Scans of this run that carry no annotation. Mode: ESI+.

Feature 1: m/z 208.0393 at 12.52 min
Peak m/z | 180.163 | 175.807 | 167.956 | 166.862 | 165.959 | 165.016 | 163.033 | 161.877 | 160.959 | 151.149 | 145.155 | 133.096 | 127.144 | 89.084
INTENSITY | 2 | 3 | 8 | 100 | 26 | 7 | 6 | 5 | 24 | 35 | 10 | 16 | 53 | 20

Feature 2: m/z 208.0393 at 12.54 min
Peak m/z | 178.947 | 166.896 | 165.954 | 165.149 | 162.989 | 161.989 | 161.043 | 152.136 | 151.111 | 149.008 | 148.152 | 145.137 | 133.147 | 131.091 | 127.131 | 117.038 | 89.003 | 73.043
INTENSITY | 3 | 100 | 22 | 6 | 4 | 8 | 54 | 5 | 25 | 4 | 4 | 15 | 16 | 2 | 91 | 3 | 21 | 2

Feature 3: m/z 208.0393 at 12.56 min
Peak m/z | 179.105 | 171.821 | 168.011 | 166.795 | 166.036 | 165.041 | 163.051 | 161.069 | 151.085 | 145.982 | 145.193 | 134.166 | 133.047 | 127.109
INTENSITY | 4 | 3 | 3 | 100 | 27 | 6 | 3 | 55 | 52 | 4 | 8 | 2 | 35 | 82

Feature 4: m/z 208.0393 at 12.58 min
Peak m/z | 191.019 | 180.003 | 179.023 | 166.910 | 166.031 | 165.032 | 163.014 | 161.970 | 161.017 | 151.119 | 149.022 | 147.192 | 146.014 | 145.073 | 133.074 | 127.130 | 89.104
INTENSITY | 3 | 3 | 3 | 100 | 24 | 6 | 3 | 7 | 46 | 29 | 4 | 3 | 3 | 9 | 24 | 54 | 13

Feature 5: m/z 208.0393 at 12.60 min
Peak m/z | 190.239 | 179.131 | 168.108 | 166.869 | 165.974 | 165.096 | 162.069 | 160.934 | 151.075 | 145.168 | 133.028 | 131.004 | 89.091
INTENSITY | 2 | 8 | 6 | 100 | 24 | 2 | 7 | 42 | 30 | 3 | 14 | 6 | 8

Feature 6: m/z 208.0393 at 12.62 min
Peak m/z | 178.930 | 172.132 | 166.893 | 166.155 | 165.214 | 163.168 | 162.118 | 161.114 | 150.984 | 145.103 | 133.889 | 133.124 | 131.110 | 127.137
INTENSITY | 4 | 2 | 100 | 23 | 5 | 5 | 4 | 53 | 35 | 10 | 4 | 16 | 3 | 73

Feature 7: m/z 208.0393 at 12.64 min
Peak m/z | 178.895 | 166.914 | 166.084 | 163.080 | 161.112 | 152.148 | 151.037 | 149.048 | 146.939 | 145.160 | 133.044 | 131.051 | 127.117 | 101.091 | 91.913
INTENSITY | 3 | 100 | 43 | 8 | 47 | 5 | 32 | 2 | 5 | 9 | 20 | 2 | 45 | 5 | 2

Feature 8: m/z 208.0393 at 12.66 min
Peak m/z | 179.165 | 166.844 | 165.909 | 165.180 | 161.908 | 161.017 | 152.087 | 151.126 | 145.001 | 134.059 | 131.157 | 127.146
INTENSITY | 2 | 100 | 30 | 2 | 2 | 42 | 2 | 22 | 15 | 4 | 3 | 59

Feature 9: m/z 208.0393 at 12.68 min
Peak m/z | 189.124 | 178.863 | 167.926 | 166.887 | 165.929 | 165.068 | 162.874 | 162.037 | 160.960 | 152.924 | 152.086 | 151.040 | 145.135 | 136.981 | 133.142 | 89.073
INTENSITY | 2 | 5 | 6 | 100 | 25 | 9 | 5 | 3 | 48 | 2 | 3 | 33 | 7 | 3 | 20 | 12

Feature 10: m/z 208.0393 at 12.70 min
Peak m/z | 179.152 | 174.932 | 167.874 | 166.912 | 166.021 | 164.968 | 163.075 | 160.928 | 151.076 | 133.040 | 130.973 | 127.123 | 89.109
INTENSITY | 3 | 2 | 4 | 100 | 30 | 4 | 6 | 36 | 31 | 24 | 2 | 67 | 15

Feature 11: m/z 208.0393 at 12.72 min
Peak m/z | 178.921 | 167.916 | 166.895 | 166.174 | 162.077 | 160.983 | 159.142 | 151.177 | 149.193 | 145.032 | 133.158 | 131.014 | 127.078 | 89.021
INTENSITY | 5 | 6 | 100 | 25 | 4 | 55 | 2 | 24 | 3 | 12 | 21 | 6 | 56 | 22

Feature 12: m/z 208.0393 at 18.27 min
Peak m/z | 175.874 | 168.803 | 166.883 | 166.048 | 165.064 | 163.061 | 162.080 | 161.127 | 151.033 | 133.054 | 127.112
INTENSITY | 2 | 3 | 100 | 46 | 5 | 3 | 3 | 25 | 8 | 10 | 41

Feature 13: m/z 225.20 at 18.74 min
Peak m/z | 184.017 | 182.963 | 143.115 | 100.107
INTENSITY | 5 | 14 | 12 | 100

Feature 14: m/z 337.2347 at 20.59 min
Peak m/z | 337.233 | 295.815 | 294.897 | 293.126 | 256.090 | 129.025 | 128.040 | 127.011
INTENSITY | 51 | 35 | 6 | 3 | 2 | 27 | 5 | 100

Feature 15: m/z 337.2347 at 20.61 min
Peak m/z | 295.733 | 294.846 | 290.751 | 129.071 | 127.055
INTENSITY | 18 | 5 | 3 | 31 | 100

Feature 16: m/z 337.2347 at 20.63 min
Peak m/z | 295.872 | 294.878 | 290.871 | 129.047 | 128.011 | 127.088
INTENSITY | 19 | 6 | 2 | 29 | 5 | 100

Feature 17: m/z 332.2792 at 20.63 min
Peak m/z | 297.158 | 291.770 | 290.811 | 289.783 | 240.288 | 209.216 | 191.041 | 135.115 | 107.096
INTENSITY | 92 | 2 | 12 | 7 | 3 | 2 | 100 | 22 | 2

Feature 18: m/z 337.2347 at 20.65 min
Peak m/z | 295.722 | 294.825 | 290.890 | 129.069 | 128.087 | 127.036
INTENSITY | 18 | 4 | 2 | 28 | 5 | 100

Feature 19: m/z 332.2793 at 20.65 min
Peak m/z | 297.080 | 290.820 | 289.739 | 209.180 | 191.065 | 149.092 | 135.102 | 121.132 | 107.086
INTENSITY | 82 | 12 | 6 | 2 | 100 | 2 | 22 | 4 | 2

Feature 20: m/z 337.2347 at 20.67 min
Peak m/z | 295.743 | 295.049 | 290.874 | 129.038 | 127.936 | 127.031
INTENSITY | 15 | 6 | 3 | 27 | 4 | 100

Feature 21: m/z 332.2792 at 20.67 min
Peak m/z | 297.109 | 291.875 | 290.869 | 289.821 | 209.259 | 191.051 | 135.055
INTENSITY | 91 | 5 | 17 | 6 | 3 | 100 | 23

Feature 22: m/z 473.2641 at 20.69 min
Peak m/z | 431.826 | 431.276 | 427.759 | 426.939 | 418.316 | 417.179 | 415.053 | 408.988 | 391.277 | 373.340 | 359.331 | 335.001 | 325.068 | 310.120 | 286.160 | 268.169 | 222.916 | 218.158
INTENSITY | 48 | 44 | 29 | 100 | 21 | 30 | 61 | 23 | 17 | 15 | 29 | 28 | 30 | 21 | 18 | 30 | 32 | 22

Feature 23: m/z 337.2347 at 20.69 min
Peak m/z | 295.821 | 294.799 | 290.926 | 129.037 | 127.960 | 127.022
INTENSITY | 33 | 5 | 3 | 21 | 5 | 100

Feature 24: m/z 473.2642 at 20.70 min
Peak m/z | 431.783 | 429.205 | 427.923 | 426.864 | 426.019 | 414.136 | 400.174 | 397.293 | 391.169 | 382.085 | 339.042 | 337.751 | 330.955 | 302.987 | 286.820 | 274.161 | 272.777 | 216.992
INTENSITY | 100 | 49 | 63 | 76 | 29 | 28 | 53 | 41 | 25 | 31 | 43 | 44 | 69 | 64 | 28 | 29 | 69 | 39

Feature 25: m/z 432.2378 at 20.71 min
Peak m/z | 397.112 | 391.003 | 389.935 | 384.800 | 295.081 | 281.147 | 279.072 | 277.040 | 259.165 | 251.222 | 247.090 | 217.143 | 151.051 | 145.093 | 133.060 | 127.046
INTENSITY | 74 | 2 | 2 | 3 | 100 | 12 | 16 | 31 | 9 | 6 | 9 | 2 | 4 | 3 | 33 | 11

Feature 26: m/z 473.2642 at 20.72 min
Peak m/z | 441.978 | 431.890 | 426.906 | 426.108 | 420.060 | 419.391 | 415.838 | 415.213 | 414.165 | 405.224 | 337.234 | 332.283 | 329.209 | 327.138 | 324.999 | 321.171 | 307.880 | 280.270
INTENSITY | 47 | 100 | 94 | 54 | 42 | 47 | 35 | 57 | 54 | 40 | 47 | 51 | 67 | 83 | 41 | 37 | 62 | 45

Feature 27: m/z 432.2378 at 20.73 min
Peak m/z | 397.066 | 363.759 | 295.056 | 281.071 | 279.039 | 277.076 | 259.042 | 251.100 | 246.978 | 151.150 | 145.040 | 133.056 | 127.046
INTENSITY | 78 | 2 | 100 | 12 | 19 | 32 | 5 | 8 | 10 | 6 | 2 | 38 | 10

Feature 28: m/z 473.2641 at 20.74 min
Peak m/z | 438.040 | 437.364 | 432.150 | 427.824 | 427.164 | 426.153 | 414.071 | 413.164 | 410.250 | 394.666 | 373.107 | 355.741 | 347.078 | 343.043 | 327.056 | 325.009 | 318.878 | 244.893
INTENSITY | 79 | 44 | 49 | 55 | 100 | 45 | 70 | 47 | 56 | 71 | 53 | 47 | 50 | 50 | 45 | 52 | 98 | 45

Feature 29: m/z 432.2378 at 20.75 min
Peak m/z | 397.148 | 390.991 | 389.750 | 384.825 | 295.051 | 281.072 | 279.138 | 277.095 | 259.059 | 251.073 | 246.973 | 151.049 | 145.121 | 133.037 | 127.013
INTENSITY | 89 | 3 | 3 | 3 | 100 | 15 | 15 | 26 | 8 | 8 | 15 | 9 | 3 | 41 | 12

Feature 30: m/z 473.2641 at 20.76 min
Peak m/z | 432.421 | 429.349 | 427.764 | 426.723 | 415.175 | 412.505 | 400.285 | 398.816 | 393.178 | 382.381 | 365.063 | 355.325 | 342.747 | 341.077 | 326.663 | 322.923 | 261.090 | 192.186
INTENSITY | 15 | 18 | 19 | 43 | 25 | 18 | 64 | 20 | 38 | 18 | 29 | 24 | 16 | 34 | 100 | 15 | 21 | 28

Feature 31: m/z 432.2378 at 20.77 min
Peak m/z | 397.133 | 385.096 | 295.038 | 280.962 | 279.092 | 277.031 | 259.076 | 251.137 | 247.123 | 151.136 | 135.078 | 133.050 | 127.017
INTENSITY | 78 | 3 | 100 | 16 | 13 | 33 | 8 | 6 | 11 | 7 | 2 | 38 | 11

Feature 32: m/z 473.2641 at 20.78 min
Peak m/z | 444.282 | 441.419 | 427.064 | 426.191 | 405.751 | 404.495 | 398.830 | 380.784 | 373.094 | 338.950 | 337.239 | 329.045 | 325.037 | 297.151 | 271.047 | 232.204 | 210.045 | 174.908
INTENSITY | 7 | 10 | 100 | 6 | 8 | 20 | 11 | 16 | 8 | 12 | 34 | 5 | 5 | 9 | 26 | 7 | 7 | 10

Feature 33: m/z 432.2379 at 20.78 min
Peak m/z | 397.134 | 390.703 | 385.133 | 295.008 | 280.980 | 279.063 | 277.033 | 259.053 | 251.198 | 247.007 | 151.096 | 145.031 | 133.011 | 127.062
INTENSITY | 67 | 3 | 3 | 100 | 12 | 14 | 30 | 8 | 6 | 14 | 6 | 3 | 38 | 10

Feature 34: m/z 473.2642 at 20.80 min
Peak m/z | 430.121 | 428.307 | 426.866 | 415.338 | 414.063 | 405.047 | 389.038 | 372.397 | 370.184 | 369.366 | 353.789 | 337.922 | 337.087 | 334.661 | 325.178 | 323.788 | 284.233 | 235.989
INTENSITY | 13 | 75 | 100 | 16 | 39 | 20 | 11 | 15 | 14 | 14 | 11 | 16 | 13 | 22 | 18 | 26 | 11 | 14

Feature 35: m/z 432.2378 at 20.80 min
Peak m/z | 397.093 | 390.898 | 386.171 | 385.102 | 295.045 | 281.028 | 279.089 | 277.075 | 259.048 | 251.222 | 247.018 | 217.089 | 151.082 | 145.121 | 133.094 | 127.035
INTENSITY | 80 | 6 | 2 | 5 | 100 | 13 | 21 | 30 | 10 | 6 | 12 | 4 | 7 | 4 | 34 | 10

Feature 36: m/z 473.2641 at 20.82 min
Peak m/z | 449.200 | 444.082 | 436.942 | 431.299 | 428.886 | 427.098 | 415.330 | 413.983 | 405.090 | 398.970 | 388.363 | 385.958 | 369.028 | 329.056 | 327.233 | 317.937 | 287.136 | 217.791
INTENSITY | 31 | 27 | 17 | 22 | 26 | 100 | 70 | 28 | 46 | 32 | 25 | 17 | 92 | 37 | 19 | 19 | 28 | 19

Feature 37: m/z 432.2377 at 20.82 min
Peak m/z | 397.139 | 390.748 | 390.038 | 386.699 | 384.859 | 364.853 | 295.052 | 288.928 | 284.811 | 281.098 | 279.084 | 276.967 | 259.132 | 251.161 | 246.996 | 150.982 | 133.058 | 127.085
INTENSITY | 77 | 8 | 5 | 2 | 3 | 3 | 100 | 2 | 3 | 12 | 12 | 32 | 7 | 8 | 11 | 10 | 27 | 8

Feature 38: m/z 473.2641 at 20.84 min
Peak m/z | 441.025 | 432.763 | 431.134 | 430.146 | 428.331 | 427.483 | 426.784 | 425.870 | 413.416 | 404.936 | 389.307 | 328.839 | 328.051 | 319.913 | 317.254 | 311.237 | 271.142 | 260.189
INTENSITY | 35 | 33 | 27 | 22 | 34 | 44 | 100 | 90 | 43 | 23 | 21 | 20 | 51 | 21 | 47 | 34 | 29 | 20

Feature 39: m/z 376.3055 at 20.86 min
Peak m/z | 341.166 | 297.203 | 253.236 | 230.867 | 209.180 | 191.058 | 151.066 | 135.088 | 133.052
INTENSITY | 47 | 3 | 3 | 3 | 3 | 8 | 100 | 4 | 22

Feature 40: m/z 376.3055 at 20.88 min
Peak m/z | 341.171 | 297.202 | 253.190 | 230.891 | 209.200 | 191.019 | 151.071 | 135.129 | 133.097
INTENSITY | 49 | 3 | 3 | 3 | 2 | 8 | 100 | 3 | 23

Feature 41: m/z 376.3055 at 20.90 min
Peak m/z | 341.204 | 297.129 | 253.174 | 209.156 | 191.013 | 151.063 | 135.126 | 133.088
INTENSITY | 51 | 4 | 3 | 3 | 8 | 100 | 4 | 23

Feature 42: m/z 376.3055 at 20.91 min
Peak m/z | 341.180 | 297.111 | 253.272 | 230.898 | 209.131 | 190.988 | 151.051 | 135.150 | 133.115
INTENSITY | 48 | 4 | 3 | 3 | 2 | 9 | 100 | 3 | 22

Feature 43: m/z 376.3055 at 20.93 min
Peak m/z | 341.146 | 297.247 | 253.212 | 230.864 | 209.180 | 191.023 | 151.051 | 135.078 | 133.047
INTENSITY | 46 | 4 | 4 | 2 | 2 | 9 | 100 | 3 | 21

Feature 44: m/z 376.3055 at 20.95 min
Peak m/z | 341.194 | 297.132 | 253.227 | 230.837 | 190.973 | 151.062 | 135.109 | 133.062
INTENSITY | 44 | 7 | 5 | 4 | 9 | 100 | 3 | 22

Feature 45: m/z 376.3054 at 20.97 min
Peak m/z | 341.184 | 334.887 | 297.137 | 253.191 | 230.853 | 209.218 | 191.099 | 169.131 | 151.058 | 135.106 | 133.100
INTENSITY | 49 | 3 | 11 | 8 | 7 | 4 | 12 | 2 | 100 | 6 | 20

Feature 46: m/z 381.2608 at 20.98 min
Peak m/z | 321.209 | 319.216 | 277.252 | 173.069 | 172.076 | 171.093 | 129.099 | 127.089
INTENSITY | 16 | 12 | 3 | 11 | 5 | 100 | 6 | 7

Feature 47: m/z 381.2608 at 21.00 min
Peak m/z | 339.905 | 322.182 | 321.219 | 320.231 | 319.187 | 277.120 | 173.033 | 172.021 | 171.026 | 129.140 | 127.012
INTENSITY | 2 | 5 | 22 | 5 | 17 | 5 | 11 | 4 | 100 | 11 | 13

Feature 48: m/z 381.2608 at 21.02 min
Peak m/z | 334.902 | 322.169 | 321.228 | 320.239 | 319.219 | 277.167 | 275.223 | 173.001 | 172.072 | 171.010 | 129.050 | 127.001
INTENSITY | 2 | 7 | 42 | 5 | 27 | 10 | 2 | 9 | 7 | 100 | 19 | 19

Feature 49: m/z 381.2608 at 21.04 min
Peak m/z | 381.259 | 322.248 | 321.207 | 320.227 | 319.240 | 278.227 | 277.200 | 173.186 | 172.087 | 171.008 | 129.028 | 127.033
INTENSITY | 21 | 5 | 37 | 8 | 32 | 2 | 8 | 10 | 6 | 100 | 19 | 18

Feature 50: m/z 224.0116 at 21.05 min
Peak m/z | 184.084 | 182.917 | 181.979 | 160.993
INTENSITY | 2 | 100 | 12 | 13

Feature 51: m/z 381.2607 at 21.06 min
Peak m/z | 338.689 | 334.894 | 322.153 | 321.213 | 320.148 | 319.163 | 277.168 | 275.278 | 237.145 | 173.098 | 171.868 | 171.017 | 129.043 | 127.000
INTENSITY | 2 | 2 | 8 | 44 | 8 | 38 | 15 | 3 | 3 | 11 | 8 | 100 | 21 | 23

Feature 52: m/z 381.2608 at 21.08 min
Peak m/z | 339.879 | 336.108 | 335.001 | 334.196 | 322.148 | 321.193 | 320.170 | 319.168 | 277.275 | 275.288 | 237.076 | 173.071 | 172.068 | 171.024 | 129.009 | 127.017
INTENSITY | 5 | 2 | 3 | 2 | 5 | 31 | 5 | 28 | 7 | 4 | 2 | 14 | 8 | 100 | 15 | 15

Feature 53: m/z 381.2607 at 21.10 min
Peak m/z | 339.842 | 334.883 | 322.184 | 321.189 | 320.243 | 319.214 | 277.198 | 237.017 | 173.109 | 172.028 | 171.054 | 129.000 | 127.029
INTENSITY | 5 | 5 | 5 | 21 | 4 | 18 | 7 | 3 | 15 | 6 | 100 | 11 | 12

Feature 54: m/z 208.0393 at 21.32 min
Peak m/z | 167.816 | 166.926 | 165.951 | 165.081 | 163.145 | 162.099 | 160.993 | 157.923 | 153.132 | 151.180 | 149.136 | 127.113
INTENSITY | 3 | 100 | 60 | 3 | 3 | 2 | 23 | 2 | 3 | 6 | 3 | 40

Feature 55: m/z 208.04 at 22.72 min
Peak m/z | 166.925 | 165.996 | 165.102 | 163.067 | 161.010 | 148.993 | 131.027 | 127.121
INTENSITY | 100 | 58 | 6 | 2 | 13 | 4 | 7 | 53

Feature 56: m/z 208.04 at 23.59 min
Peak m/z | 183.995 | 179.160 | 168.798 | 168.143 | 166.922 | 165.985 | 164.939 | 161.122 | 153.146 | 150.987 | 131.072 | 127.129 | 109.054 | 95.121 | 89.087 | 82.999
INTENSITY | 4 | 4 | 4 | 2 | 100 | 76 | 3 | 14 | 2 | 4 | 3 | 76 | 3 | 3 | 4 | 2

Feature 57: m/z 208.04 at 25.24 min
Peak m/z | 183.980 | 179.102 | 166.878 | 165.944 | 165.176 | 157.118 | 151.014 | 149.065 | 147.104 | 145.076 | 133.037 | 125.007
INTENSITY | 2 | 4 | 100 | 96 | 3 | 4 | 8 | 3 | 8 | 3 | 2 | 2

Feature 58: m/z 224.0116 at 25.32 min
Peak m/z | 196.182 | 183.999 | 182.958 | 182.081 | 143.031
INTENSITY | 12 | 6 | 100 | 12 | 2

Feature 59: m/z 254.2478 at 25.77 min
Peak m/z | 220.264 | 219.200 | 170.209 | 167.083 | 163.074 | 153.089 | 149.144 | 139.117 | 137.138 | 135.124 | 128.126 | 125.102 | 123.081 | 121.159 | 111.063 | 109.101 | 95.122 | 81.117
INTENSITY | 5 | 100 | 3 | 3 | 16 | 3 | 18 | 5 | 7 | 17 | 4 | 4 | 7 | 6 | 6 | 8 | 7 | 5

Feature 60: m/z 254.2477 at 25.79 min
Peak m/z | 220.186 | 219.155 | 184.187 | 177.223 | 163.097 | 153.118 | 149.191 | 142.144 | 137.156 | 135.127 | 125.059 | 123.143 | 121.119 | 114.115 | 109.129 | 97.090 | 95.127 | 81.097
INTENSITY | 6 | 100 | 4 | 4 | 13 | 4 | 19 | 5 | 7 | 15 | 5 | 7 | 7 | 5 | 8 | 5 | 8 | 6

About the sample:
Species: Thalassiosira pseudonana
Instrument: Thermo Scientific LTQ FT Ultra
Run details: extract: 90:10 water:acetonitrile; method: reverse phase LC, LTQ FT Ultra, ESI positive
Study: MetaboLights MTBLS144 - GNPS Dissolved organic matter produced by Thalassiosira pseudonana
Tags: Thalassiosira pseudonana
